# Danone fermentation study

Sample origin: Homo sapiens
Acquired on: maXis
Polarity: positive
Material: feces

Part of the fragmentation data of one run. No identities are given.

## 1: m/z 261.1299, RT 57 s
[(77.9487 481) | (88.0796 398) | (97.1035 371) | (107.0869 316) | (122.0655 371) | (125.0956 975) | (126.0977 330) | (134.9909 316) | (141.0234 330) | (143.0825 371) | (143.1067 1099) | (144.1070 522) | (148.1154 357) | (167.0845 357) | (171.0591 522) | (171.0857 2542) | (173.0095 536) | (173.0763 343) | (180.0907 6362) | (181.0767 687) | (183.0972 646) | (200.0107 398) | (205.0377 426) | (209.0259 357) | (217.0759 1923) | (230.0728 385) | (243.0233 687) | (261.1280 10000)]

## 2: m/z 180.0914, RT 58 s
[(97.0996 214) | (105.0339 238) | (107.0458 262) | (109.0438 500) | (109.1013 238) | (114.9981 298) | (118.0452 1214) | (124.0416 226) | (125.0656 286) | (125.0913 643) | (127.0508 1071) | (134.9686 286) | (135.0524 405) | (136.0907 250) | (139.9637 321) | (141.0226 714) | (143.1067 1012) | (144.0637 274) | (144.1142 214) | (150.1937 298) | (155.0365 464) | (161.0497 238) | (162.0779 262) | (171.0261 238) | (171.0864 10000) | (171.1816 250) | (175.0223 619) | (180.0901 9561)]

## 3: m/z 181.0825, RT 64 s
[(95.9757 428) | (97.0290 357) | (97.9623 286) | (105.0307 300) | (113.9549 329) | (123.0478 343) | (124.0374 343) | (131.9786 357) | (135.0546 2100) | (139.0637 471) | (143.0139 286) | (143.1091 357) | (145.1116 343) | (159.9723 914) | (161.9501 243) | (171.0879 685) | (172.0747 329) | (177.9877 914) | (179.0687 400) | (181.0825 10000)]

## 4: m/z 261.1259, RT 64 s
[(86.0316 5427) | (86.0951 8285) | (101.0929 4858) | (113.9995 4858) | (130.0504 4573) | (132.9571 8285) | (141.0205 5427) | (168.0528 8574) | (169.0818 4573) | (176.0892 10000) | (191.0535 6571) | (197.0097 7430) | (205.0453 4573) | (217.0791 5144) | (219.0344 4573) | (231.0268 7430) | (236.8827 5144)]

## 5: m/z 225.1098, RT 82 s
[(92.9500 765) | (97.1003 765) | (105.0304 559) | (105.0462 1030) | (114.0543 1000) | (127.0516 970) | (133.0989 765) | (141.9581 676) | (159.1138 823) | (168.9904 765) | (169.9256 559) | (182.8983 588) | (183.9979 500) | (190.9600 706) | (198.0221 941) | (202.8839 970) | (202.9341 588) | (207.1421 529) | (209.1147 618) | (215.0216 1177) | (217.0596 647) | (225.1114 10000)]

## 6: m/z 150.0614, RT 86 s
[(77.0405 1008) | (84.9593 882) | (105.0333 9113) | (106.0347 1639) | (116.9686 966) | (128.0205 1344) | (132.0032 714) | (140.9501 840) | (146.0291 2395) | (150.0649 10000)]

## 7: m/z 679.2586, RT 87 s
[(139.0347 308) | (141.9438 212) | (157.0061 250) | (210.0388 241) | (222.9921 221) | (295.0827 221) | (322.9802 298) | (337.1023 4014) | (338.1071 886) | (339.1021 404) | (341.1252 221) | (365.0835 924) | (365.1352 10000) | (366.1384 4253) | (367.1347 337) | (376.9929 366) | (416.8477 241) | (428.7585 241) | (496.0059 269) | (507.3948 404) | (507.8568 269) | (512.8681 269) | (516.4509 269) | (531.9132 308) | (556.8770 260) | (576.7503 260) | (634.1566 241) | (666.0286 241)]

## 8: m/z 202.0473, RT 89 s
[(105.0351 598) | (121.0797 570) | (123.1196 456) | (125.0372 826) | (147.9967 940) | (162.9933 598) | (177.9701 854) | (178.0454 798) | (178.9993 541) | (179.9163 570) | (182.9106 627) | (183.1083 1909) | (185.1159 741) | (188.1280 656) | (202.0492 10000)]

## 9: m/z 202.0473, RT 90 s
[(100.9907 611) | (118.9175 804) | (123.0792 964) | (136.9740 579) | (141.0804 611) | (142.0714 515) | (149.0960 836) | (155.1067 868) | (167.1076 611) | (178.9751 804) | (183.0462 964) | (183.0670 804) | (183.0974 1383) | (184.9706 868) | (187.1202 900) | (197.0150 1061) | (202.0436 10000)]

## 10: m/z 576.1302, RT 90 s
[(186.0154 803) | (197.0126 803) | (210.0466 1710) | (217.1028 725) | (218.0161 1373) | (254.0347 1348) | (255.0393 855) | (261.1084 2461) | (267.0609 984) | (272.0338 1140) | (308.1159 777) | (327.0815 829) | (332.0123 1140) | (337.1047 4041) | (338.1021 1088) | (342.2690 674) | (359.1377 699) | (365.1351 10000) | (366.1368 751) | (397.0696 907) | (398.0883 1140) | (413.9837 855) | (415.0819 1425) | (416.0864 1425) | (418.0958 699) | (434.0939 699) | (464.5093 1036) | (485.6749 881)]

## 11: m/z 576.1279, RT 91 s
[(158.8966 900) | (189.0430 1003) | (192.0336 2527) | (193.0409 865) | (210.0446 1349) | (219.0240 1038) | (225.9951 969) | (236.0158 1730) | (261.1129 5225) | (272.0321 969) | (273.0459 1454) | (276.0900 969) | (324.0855 1384) | (337.1060 8926) | (338.1073 3044) | (338.3294 1003) | (340.3323 934) | (365.1338 10000) | (366.1359 2388) | (415.0844 7197) | (415.1254 1246) | (416.0839 1349) | (420.1321 1107) | (424.1308 1072) | (469.0585 1072) | (506.0056 900) | (532.1260 1142) | (546.0624 969)]

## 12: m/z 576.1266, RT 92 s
[(174.0244 1171) | (192.0323 2283) | (194.9756 1051) | (210.0442 1892) | (222.0738 1111) | (233.0757 931) | (236.0200 1532) | (254.0350 3633) | (261.0843 1081) | (261.1040 1201) | (261.1251 811) | (262.1109 1592) | (270.7407 841) | (327.0974 811) | (331.0531 841) | (337.1026 5464) | (344.7827 931) | (345.1175 1802) | (349.8576 871) | (350.7392 841) | (365.1378 10000) | (366.1451 1532) | (394.0905 1081) | (397.0668 2192) | (401.0708 811) | (415.0833 6128) | (416.0862 1051) | (507.1600 1021)]

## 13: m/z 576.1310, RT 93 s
[(118.0634 997) | (192.0311 1184) | (210.0436 2803) | (211.0400 903) | (254.0367 1121) | (261.1111 3521) | (265.1458 1090) | (272.0463 1495) | (285.0655 934) | (298.0832 1495) | (302.6892 1028) | (337.1027 4766) | (337.1576 1028) | (338.1087 2991) | (365.0960 1652) | (365.1362 10000) | (366.1444 2242) | (394.3020 779) | (395.9629 872) | (397.0706 1963) | (399.0627 1526) | (405.9344 779) | (415.0862 7354) | (416.0848 1246) | (498.7279 903) | (503.9555 841) | (532.1140 872) | (576.1362 2274)]

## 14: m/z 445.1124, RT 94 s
[(132.9755 509) | (143.1084 670) | (150.9816 482) | (173.0601 563) | (175.0341 509) | (181.0657 509) | (183.0846 670) | (197.0130 509) | (210.0468 563) | (215.0253 617) | (226.1082 563) | (227.9553 965) | (233.0770 2467) | (234.0870 858) | (241.0443 563) | (254.1351 617) | (265.0919 1260) | (265.1506 751) | (273.0471 643) | (337.0999 536) | (338.1031 804) | (349.0477 643) | (358.0577 724) | (412.8131 670) | (417.1065 992) | (443.1039 536) | (443.1756 670) | (445.1080 10000)]

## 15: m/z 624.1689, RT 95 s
[(139.0407 1677) | (184.9474 855) | (192.9229 822) | (202.0464 10000) | (203.0514 2795) | (218.0061 1053) | (261.0019 1020) | (262.8890 888) | (265.0859 921) | (267.0589 1151) | (268.9163 789) | (272.2538 822) | (279.1015 822) | (282.7947 1151) | (291.0837 2269) | (292.0851 1118) | (337.0879 1710) | (337.1132 1448) | (365.1351 2269) | (413.9907 1020) | (444.9377 987) | (445.1103 8257) | (446.1157 2139) | (447.1096 1448) | (460.0222 888) | (468.3691 855) | (495.0120 1118) | (622.0321 8188)]

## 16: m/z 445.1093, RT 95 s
[(105.0401 416) | (108.0519 362) | (155.0639 470) | (192.0275 398) | (201.9967 470) | (202.0479 597) | (211.1405 398) | (213.8629 416) | (223.0950 380) | (229.9969 380) | (233.0777 2080) | (234.0730 380) | (254.0304 362) | (292.0851 543) | (311.0552 362) | (329.9103 434) | (337.1110 778) | (338.0806 759) | (345.0526 362) | (354.0609 398) | (363.2546 398) | (386.0723 488) | (410.9056 543) | (442.7604 362) | (443.0189 651) | (443.0758 488) | (443.1641 398) | (445.1068 10000)]

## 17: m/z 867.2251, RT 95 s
[(258.0585 734) | (281.0723 612) | (283.0723 703) | (291.0894 1071) | (293.0939 1009) | (309.1371 642) | (312.0906 581) | (321.0165 795) | (337.0286 856) | (357.0948 673) | (371.0819 795) | (398.0886 734) | (431.9104 703) | (444.0784 1040) | (445.1117 10000) | (445.2796 765) | (446.1142 3730) | (447.0860 734) | (447.3243 826) | (448.1008 734) | (551.0064 1071) | (552.8574 703) | (564.1867 1101) | (604.9343 642) | (627.0851 734) | (651.0991 642) | (690.1639 703) | (692.1176 795)]

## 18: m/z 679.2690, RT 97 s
[(139.0383 237) | (284.8614 229) | (306.1082 245) | (317.1252 206) | (337.1029 5342) | (338.1107 1705) | (345.0058 321) | (365.0962 405) | (365.1353 10000) | (366.1424 2209) | (386.0760 336) | (423.1303 344) | (653.0297 206)]

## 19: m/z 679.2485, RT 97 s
[(243.1009 260) | (291.0869 227) | (337.1043 5288) | (338.1029 1034) | (362.0641 200) | (365.0762 287) | (365.1364 10000) | (366.1385 2349) | (460.1454 233) | (570.0729 240)]

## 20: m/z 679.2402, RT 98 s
[(197.0173 209) | (291.0877 427) | (300.8997 235) | (335.1546 209) | (337.1030 4939) | (338.1078 636) | (339.0381 287) | (339.1067 462) | (343.9577 200) | (358.0752 218) | (365.1363 10000) | (365.8453 200) | (365.9537 261) | (366.1393 2264) | (366.4420 200) | (367.1414 558) | (373.0747 270) | (394.0656 244) | (406.9818 279) | (419.0272 244) | (442.0422 261) | (470.1109 296) | (497.1068 218) | (524.0659 200) | (541.4399 200) | (579.1843 279) | (659.1146 200)]

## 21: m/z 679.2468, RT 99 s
[(279.1748 224) | (337.1037 7290) | (338.1094 1407) | (339.1098 408) | (365.0808 808) | (365.1360 10000) | (365.2037 280) | (366.1378 2080) | (367.1357 376) | (368.0186 216) | (432.0391 208) | (440.7442 280) | (441.0069 232) | (591.1312 304)]

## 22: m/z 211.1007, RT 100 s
[(84.9589 1365) | (94.0714 425) | (105.0082 403) | (105.0350 4116) | (107.0622 626) | (138.9679 470) | (143.9959 380) | (149.0584 10000) | (149.0932 537) | (149.9740 492) | (150.0214 425) | (150.0645 1230) | (151.1237 515) | (163.1496 470) | (164.1172 559) | (166.9785 425) | (168.9430 425) | (176.0900 582) | (187.0078 515) | (198.0645 380) | (205.0109 626) | (211.0987 850)]

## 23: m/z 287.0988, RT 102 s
[(84.0913 622) | (97.0714 725) | (105.0702 596) | (109.0264 570) | (123.0555 648) | (135.0451 725) | (137.1352 570) | (139.0336 829) | (146.0457 1295) | (152.0297 855) | (153.0033 699) | (163.0624 1140) | (173.0422 622) | (174.9506 570) | (189.0523 648) | (199.1056 518) | (206.0501 466) | (215.0623 466) | (219.0022 725) | (224.0621 777) | (224.9818 674) | (231.1373 492) | (237.0801 622) | (249.1112 777) | (255.0299 622) | (256.9469 829) | (275.1602 544) | (287.0968 10000)]

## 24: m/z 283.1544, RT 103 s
[(123.0430 6857) | (139.1090 6572) | (181.1531 4858) | (184.0664 8856) | (205.2028 10000) | (213.0412 6287) | (215.0345 8001) | (220.7983 5712) | (221.0424 8286) | (221.1016 8856) | (238.0044 5142) | (240.1592 6287) | (253.0670 5427) | (258.8782 5427) | (259.0688 7711) | (263.0585 5427) | (267.0112 5427) | (267.0770 4570)]

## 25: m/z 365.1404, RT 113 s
[(89.0622 2010) | (144.0425 1799) | (167.1045 1481) | (170.0568 1904) | (172.0653 1799) | (172.9578 1640) | (185.0807 10000) | (186.0797 1322) | (205.1593 1799) | (211.0733 1481) | (225.0695 1481) | (232.1273 1322) | (240.0393 1640) | (246.0991 1270) | (248.0899 1852) | (255.2598 1376) | (276.0969 2010) | (305.0958 2010) | (305.1344 1270) | (311.0605 1376) | (321.1183 1270) | (323.1856 2010) | (333.1035 1640) | (339.9735 1428) | (341.0288 1640) | (347.1704 1904) | (363.2116 1587) | (363.2796 1270)]

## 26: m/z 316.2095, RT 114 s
[(102.0906 517) | (105.0333 1203) | (149.0593 10000) | (150.0630 1008) | (316.2125 873)]

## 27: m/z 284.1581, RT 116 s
[(105.0322 722) | (114.0660 10000) | (115.0732 1364) | (129.0356 668) | (155.0514 936) | (161.0095 829) | (170.9610 562) | (175.1447 883) | (177.1265 695) | (178.1115 562) | (185.0744 588) | (193.0000 749) | (194.1227 883) | (196.0645 668) | (199.0939 641) | (202.1073 641) | (212.0699 802) | (217.0746 641) | (221.0227 829) | (241.1371 615) | (242.0213 883) | (242.0461 615) | (255.0590 562) | (255.0909 641) | (255.9019 695) | (267.1658 1069) | (282.1596 641) | (284.1612 4973)]

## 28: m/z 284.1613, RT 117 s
[(114.0670 9722) | (139.0624 714) | (149.1095 638) | (158.9895 663) | (159.1148 612) | (176.9789 510) | (177.1082 969) | (187.9125 688) | (198.1536 842) | (199.1059 638) | (206.0738 561) | (209.0130 740) | (211.0611 663) | (221.1112 1097) | (225.1429 765) | (234.0250 510) | (236.1077 561) | (241.8194 816) | (243.0480 612) | (255.0594 536) | (257.0044 688) | (262.0630 663) | (265.1537 587) | (266.1610 638) | (267.1706 1377) | (275.0722 842) | (282.0198 536) | (284.1592 10000)]

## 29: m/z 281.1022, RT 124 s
[(98.9749 1415) | (144.0838 1053) | (149.0566 1118) | (153.0545 2764) | (154.0611 2632) | (155.0766 1184) | (158.9940 1217) | (161.0117 1053) | (169.0504 1448) | (170.0566 1547) | (182.0510 1875) | (183.0793 1283) | (185.0811 10000) | (195.0680 1283) | (223.0271 1547) | (234.0905 1086) | (246.0450 1677) | (247.2272 1578) | (259.0693 2764) | (261.0677 1710) | (263.0987 1448) | (265.1476 1611) | (268.0257 1382) | (268.0675 6709) | (270.0703 1710) | (277.0782 4507) | (279.0780 1677) | (281.0996 1875)]

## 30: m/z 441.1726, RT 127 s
[(85.0832 172) | (105.0324 165) | (137.0602 192) | (147.1100 179) | (157.0470 179) | (163.0513 179) | (163.0761 238) | (167.0345 185) | (185.0475 384) | (188.1492 172) | (202.0476 172) | (219.1009 212) | (225.0876 245) | (227.0906 185) | (233.0782 1335) | (234.0793 410) | (238.0738 179) | (247.1048 212) | (265.0913 179) | (267.0485 198) | (269.2370 245) | (271.0894 165) | (271.1484 212) | (277.0638 205) | (279.0686 212) | (308.6959 185) | (439.1883 238) | (441.1738 10000)]

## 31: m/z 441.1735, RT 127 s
[(84.0784 600) | (165.1234 638) | (176.1162 503) | (184.0272 522) | (204.0865 677) | (213.9389 464) | (215.1236 464) | (233.0450 484) | (233.0798 2186) | (239.0888 793) | (274.2924 909) | (276.9946 696) | (309.0894 522) | (316.0734 716) | (316.1353 542) | (318.1498 484) | (337.0838 445) | (342.0699 503) | (344.8084 542) | (352.1623 464) | (377.2765 542) | (393.1194 464) | (394.1439 503) | (398.1306 619) | (399.0797 832) | (400.0492 832) | (418.1260 619) | (441.1752 10000)]

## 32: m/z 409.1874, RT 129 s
[(104.0716 569) | (109.0646 718) | (147.0488 643) | (149.0993 817) | (164.0515 643) | (164.0775 866) | (169.0205 817) | (191.0215 594) | (198.0866 668) | (207.0519 718) | (210.0714 619) | (234.0830 743) | (237.1206 668) | (241.7608 693) | (251.1168 693) | (260.1139 866) | (262.0155 643) | (278.1502 866) | (281.1187 792) | (284.8708 594) | (289.1046 891) | (300.1132 594) | (307.0959 792) | (311.0897 718) | (340.9778 619) | (391.1980 3713) | (407.1656 1039) | (409.1923 10000)]

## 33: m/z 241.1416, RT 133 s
[(86.0660 325) | (99.0429 423) | (101.0572 309) | (109.8452 520) | (114.1074 732) | (125.1201 455) | (133.0804 406) | (141.9871 260) | (155.0785 455) | (156.9740 341) | (164.0811 715) | (178.1172 293) | (181.0587 309) | (183.1048 325) | (184.1706 358) | (205.1295 276) | (206.1245 341) | (207.1356 699) | (212.0973 406) | (215.0188 293) | (223.1275 406) | (225.0726 406) | (225.1131 293) | (231.0604 439) | (236.0930 309) | (237.0870 536) | (241.1428 10000)]

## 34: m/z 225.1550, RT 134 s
[(105.0307 4628) | (110.9765 2591) | (121.0616 2591) | (131.0479 2777) | (131.9784 1944) | (132.0536 4165) | (133.0948 2221) | (141.9676 2500) | (143.1111 2591) | (145.0596 2314) | (148.0824 1944) | (149.0916 2407) | (151.0721 2037) | (153.0597 2591) | (158.0774 2221) | (162.1355 2037) | (165.1321 2684) | (167.0663 2314) | (171.0320 2407) | (171.0636 2130) | (194.1317 2221) | (195.9714 1944) | (205.0790 3240) | (207.1481 10000) | (208.1024 2961) | (208.1531 7866) | (215.0264 2407) | (215.0590 2130)]

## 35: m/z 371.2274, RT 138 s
[(89.0586 8926) | (99.0461 680) | (112.9921 570) | (133.0850 10000) | (133.1120 1250) | (160.0822 1009) | (177.1115 3750) | (190.9962 833) | (197.0905 614) | (197.1129 680) | (199.0229 570) | (219.1181 768) | (221.1065 768) | (221.1394 592) | (224.9980 702) | (248.0820 570) | (265.1617 1053) | (283.1714 1338) | (286.1228 570) | (309.1745 702) | (312.1742 614) | (315.1207 855) | (321.0172 702) | (327.1968 1272) | (344.1349 768) | (346.1222 592) | (357.2375 636) | (371.2315 6074)]

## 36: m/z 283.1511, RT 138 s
[(100.0520 273) | (114.0633 682) | (125.0568 261) | (136.0735 352) | (139.0756 398) | (140.0796 307) | (143.0961 341) | (159.1191 568) | (161.9938 307) | (186.0794 284) | (187.1130 307) | (193.0874 364) | (195.0130 341) | (221.1716 307) | (228.9881 386) | (229.1068 318) | (235.0124 273) | (235.1251 307) | (249.1532 307) | (253.1494 352) | (261.0438 330) | (264.1396 284) | (265.1388 728) | (267.0565 398) | (267.1743 454) | (274.0806 295) | (281.1335 1500) | (283.1500 10000)]

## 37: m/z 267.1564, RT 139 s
[(91.0557 862) | (95.0757 582) | (121.0600 539) | (130.0492 754) | (143.0020 517) | (148.0589 560) | (155.1187 453) | (171.0485 668) | (179.1084 474) | (190.0935 496) | (199.1241 733) | (206.1641 539) | (207.1281 733) | (209.1154 1013) | (213.0831 646) | (224.1740 1056) | (230.0654 474) | (230.0997 625) | (234.0099 668) | (238.9359 625) | (243.0255 646) | (245.0766 625) | (249.1132 1853) | (251.1265 474) | (256.9412 539) | (258.0721 517) | (262.9725 560) | (267.1579 10000)]

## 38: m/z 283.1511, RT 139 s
[(89.0574 373) | (105.0341 522) | (106.0338 385) | (114.0692 683) | (129.0963 311) | (135.0888 373) | (147.0265 311) | (155.0741 335) | (189.1283 298) | (191.1020 398) | (195.0713 758) | (208.0466 286) | (209.0387 298) | (216.0251 335) | (218.0780 373) | (223.0960 348) | (249.2245 373) | (251.1725 373) | (263.1151 323) | (264.0931 348) | (264.1309 398) | (264.9752 323) | (265.1395 1528) | (265.1920 348) | (275.1029 410) | (277.0814 335) | (281.1363 1851) | (283.1503 10000)]

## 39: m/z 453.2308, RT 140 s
[(97.0981 759) | (127.0357 658) | (136.9312 734) | (147.0139 608) | (181.0508 608) | (197.1317 836) | (204.0280 836) | (219.1100 633) | (226.0981 861) | (240.9521 886) | (241.0827 658) | (248.8372 759) | (278.1639 709) | (306.1521 633) | (322.0951 810) | (334.1152 709) | (343.1049 658) | (343.1310 785) | (358.1295 633) | (385.1290 759) | (392.1930 988) | (424.1570 684) | (433.0908 861) | (435.2191 2961) | (435.2721 886) | (441.3500 709) | (446.1376 836) | (453.2360 10000)]

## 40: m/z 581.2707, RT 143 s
[(125.0631 473) | (154.0603 473) | (241.0761 430) | (242.0501 545) | (265.1065 933) | (265.1414 803) | (266.1073 545) | (267.0575 430) | (267.1233 2023) | (267.1573 10000) | (268.1638 760) | (281.1320 473) | (285.1576 603) | (291.1062 473) | (297.0753 588) | (323.1382 1076) | (337.1066 7559) | (338.1069 889) | (339.1468 660) | (339.1820 717) | (365.1397 1721) | (395.4871 502) | (406.1815 473) | (421.1466 545) | (456.1889 473) | (481.2646 1047) | (579.1625 1995) | (579.2089 861)]

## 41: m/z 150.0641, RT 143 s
[(88.0228 885) | (89.0572 789) | (104.0076 502) | (105.0339 10000) | (106.0370 1028) | (106.0672 383) | (107.0452 789) | (121.0594 741) | (126.0426 956) | (128.0589 909) | (131.0839 622) | (132.0103 407) | (132.0586 837) | (139.0515 765) | (150.0630 6048)]

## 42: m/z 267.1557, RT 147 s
[(85.0628 156) | (99.0439 156) | (106.0374 162) | (148.0658 193) | (154.9269 150) | (157.0796 187) | (159.0764 281) | (165.0593 175) | (165.1253 156) | (181.0483 125) | (185.0329 137) | (191.1015 162) | (194.1369 131) | (195.0091 181) | (208.1290 131) | (209.1478 144) | (211.1086 200) | (213.0411 150) | (213.1302 137) | (222.0450 162) | (222.1707 156) | (227.1270 156) | (231.0771 137) | (247.0634 175) | (248.1616 144) | (249.1503 243) | (265.0984 206) | (267.1562 10000)]

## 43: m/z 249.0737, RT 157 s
[(79.0578 1036) | (91.0539 939) | (99.0539 744) | (115.0760 1004) | (131.0830 809) | (141.0943 809) | (142.0724 680) | (153.0603 842) | (153.0962 680) | (155.0501 680) | (157.0638 1554) | (161.0599 906) | (161.0838 906) | (170.0719 971) | (171.0424 809) | (172.0889 842) | (179.0022 971) | (187.0727 1101) | (189.0787 1489) | (192.0799 712) | (204.0829 1878) | (205.0450 712) | (207.1382 1133) | (213.0945 1262) | (216.0275 1068) | (221.1174 809) | (232.0628 744) | (249.0751 10000)]

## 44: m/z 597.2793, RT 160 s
[(125.0625 1393) | (129.0550 1202) | (189.1316 1962) | (193.1217 1361) | (205.0468 1487) | (205.1261 1266) | (207.1309 2595) | (211.1349 2595) | (217.0563 1298) | (217.1241 5698) | (235.1319 10000) | (249.1127 2722) | (253.1449 7183) | (263.1237 1646) | (271.1490 2341) | (281.1342 1930) | (282.1402 1393) | (283.1539 3892) | (284.1521 1772) | (289.1640 5947) | (301.1521 1234) | (309.1343 1266) | (337.0999 7471) | (338.1072 1898) | (353.1920 2690) | (451.5372 1425) | (583.5048 1234) | (595.2346 1550)]

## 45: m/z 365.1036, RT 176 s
[(105.0326 5232) | (107.0482 5892) | (109.0294 2384) | (115.0571 2317) | (121.0627 3312) | (133.0636 9732) | (137.0581 3178) | (147.0799 10000) | (158.0691 2384) | (187.0036 4438) | (211.1584 2781) | (244.0987 2714) | (263.0732 4567) | (267.1375 7948) | (268.1356 2384) | (271.0925 8809) | (303.1443 2384) | (312.2544 2915) | (329.1666 2384) | (333.1548 2848) | (337.0931 3312) | (343.0447 2451) | (347.0934 8742) | (349.1980 5299) | (352.8987 2384) | (362.6945 3642) | (362.7407 2714) | (363.1859 7948)]

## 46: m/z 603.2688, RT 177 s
[(209.0488 412) | (227.0582 1547) | (245.0695 4131) | (246.0748 455) | (263.0804 4419) | (264.0839 570) | (281.0871 221) | (415.1636 10000) | (416.1675 1991) | (417.1722 316) | (433.1752 582)]

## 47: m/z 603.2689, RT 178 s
[(98.0369 370) | (152.0467 386) | (179.0751 740) | (181.0467 330) | (181.1367 282) | (227.0600 1979) | (245.0683 2607) | (246.0704 724) | (261.1065 298) | (263.0804 2573) | (264.0795 885) | (265.1444 306) | (266.0764 274) | (267.0805 507) | (288.1684 306) | (291.1649 282) | (293.1337 426) | (356.1198 346) | (398.1883 282) | (415.0739 354) | (415.1142 901) | (415.1617 10000) | (416.1683 2317) | (417.1709 314) | (433.1776 571) | (490.1982 370) | (566.9968 370) | (599.3657 274)]

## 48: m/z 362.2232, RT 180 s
[(89.0596 10000) | (102.0664 4297) | (105.0328 4370) | (106.0369 898) | (109.0567 777) | (124.0807 1335) | (133.0602 971) | (133.0870 3325) | (146.0837 874) | (147.0772 898) | (155.1004 4490) | (163.0137 898) | (163.0740 6309) | (164.0790 1456) | (175.1119 1213) | (177.1171 3909) | (199.1274 1407) | (203.1075 898) | (221.1406 1383) | (226.0423 850) | (240.1742 777) | (258.1054 1165) | (262.8277 777) | (268.0988 1287) | (281.0826 801) | (289.0977 850) | (317.0014 898) | (362.2183 1748)]

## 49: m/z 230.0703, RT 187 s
[(77.0388 439) | (95.0494 209) | (100.9913 157) | (105.0332 6855) | (106.0369 970) | (145.0187 338) | (149.0588 2200) | (150.0625 1846) | (160.9914 569) | (163.0287 874) | (179.0011 1733) | (180.0065 162) | (181.0384 872) | (197.0125 2307) | (198.0166 249) | (207.0538 484) | (212.0993 638) | (215.0222 3264) | (216.0246 195) | (225.0667 449) | (230.0701 10000)]

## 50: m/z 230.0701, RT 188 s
[(77.0385 254) | (95.0484 174) | (100.9891 134) | (105.0341 6284) | (106.0378 938) | (117.0039 132) | (145.0177 162) | (149.0591 2444) | (150.0635 2620) | (151.0656 269) | (160.9926 649) | (163.0268 613) | (179.0015 1361) | (181.0373 407) | (197.0127 3010) | (198.0150 193) | (207.0545 768) | (211.0950 199) | (212.0997 459) | (215.0229 2971) | (216.0286 223) | (225.0650 909) | (230.0706 10000)]

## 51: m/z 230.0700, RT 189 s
[(77.0385 170) | (95.0485 206) | (105.0331 6309) | (106.0359 597) | (145.0159 232) | (149.0600 1599) | (150.0630 1758) | (151.0647 203) | (160.9909 413) | (163.0281 700) | (179.0012 1427) | (181.0347 316) | (197.0115 2246) | (207.0532 729) | (212.1010 217) | (215.0225 2434) | (216.0252 227) | (225.0654 573) | (230.0700 10000)]
